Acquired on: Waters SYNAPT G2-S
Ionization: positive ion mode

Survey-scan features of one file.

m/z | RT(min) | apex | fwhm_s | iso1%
801.6903 | 15.97 | 1.6e3 | 37 | -
829.7201 | 15.97 | 1.5e3 | 32 | 76
845.6942 | 16.03 | 1.5e4 | 34 | 52
824.7645 | 16.03 | 8.5e3 | 29 | 56
551.5002 | 16.03 | 6.8e3 | 34 | 40
207.0320 | 16.03 | 6.1e3 | 152 | -
221.0841 | 16.03 | 4.0e3 | 238 | -
668.6134 | 16.03 | 2.0e3 | 37 | -
838.7802 | 16.09 | 4.2e3 | 32 | 66
577.5161 | 16.09 | 3.9e3 | 37 | 41
565.5162 | 16.09 | 2.4e3 | 42 | -
579.5317 | 16.09 | 1.8e3 | 41 | -
603.5342 | 16.23 | 1.9e3 | 57 | -
522.5945 | 16.37 | 1.9e3 | 93 | -
763.2146 | 16.45 | 3.0e3 | 225 | -
209.1648 | 16.51 | 2.2e3 | 69 | -
551.6290 | 16.65 | 4.8e3 | 152 | 20
125.0709 | 16.79 | 1.6e3 | 238 | -
663.4502 | 16.98 | 5.2e3 | 279 | 50
371.2258 | 16.98 | 1.9e3 | 238 | -
723.5073 | 16.98 | 1.5e3 | 34 | -
688.1963 | 17.04 | 5.8e3 | 230 | -
758.2180 | 17.12 | 6.5e4 | 252 | 73
684.1997 | 17.12 | 5.8e4 | 242 | 60
612.1797 | 17.12 | 1.0e4 | 349 | -
209.1657 | 17.12 | 2.7e3 | 57 | -
323.1957 | 17.12 | 1.5e3 | 111 | -
750.5209 | 17.52 | 1.5e3 | 130 | 56
613.1796 | 17.60 | 4.2e3 | 307 | -
687.1981 | 17.66 | 1.2e4 | 245 | -
537.1630 | 17.66 | 3.3e3 | 250 | -
133.0859 | 17.74 | 2.0e3 | 296 | -
323.1958 | 17.80 | 1.5e3 | 160 | -
486.5006 | 17.94 | 2.4e3 | 93 | -
689.1961 | 17.94 | 2.1e3 | 204 | -
786.5928 | 17.94 | 1.5e3 | 49 | -
268.2628 | 18.00 | 3.4e3 | 324 | -
296.2938 | 18.00 | 1.9e3 | 218 | -
308.1849 | 18.08 | 4.1e3 | 243 | -
837.2254 | 18.08 | 1.8e3 | 108 | -
241.2349 | 18.08 | 1.6e3 | 290 | -
752.2260 | 18.22 | 1.6e3 | 20 | -
214.2526 | 18.36 | 1.9e3 | 230 | -
459.4730 | 18.36 | 1.7e3 | 135 | -
324.3253 | 18.48 | 2.2e3 | 319 | -
240.2317 | 18.76 | 7.9e3 | 329 | -
327.2001 | 18.84 | 2.2e3 | 214 | -
170.1650 | 18.84 | 1.5e3 | 86 | -
614.1775 | 18.90 | 2.1e3 | 234 | 24
184.1803 | 18.90 | 1.5e3 | 111 | -
752.2309 | 19.24 | 2.7e3 | 192 | -
139.1229 | 19.24 | 1.6e3 | 152 | -
707.1274 | 19.52 | 1.5e3 | 94 | -
779.1509 | 19.85 | 2.2e3 | 37 | -
706.1299 | 19.99 | 1.5e3 | 86 | -
306.3055 | 21.01 | 1.9e3 | 361 | -
664.4497 | 21.43 | 1.6e3 | 24 | -
707.1274 | 22.58 | 1.6e3 | 83 | -
816.6377 | 23.82 | 1.5e3 | 20 | -
831.6843 | 24.10 | 1.6e3 | 37 | -
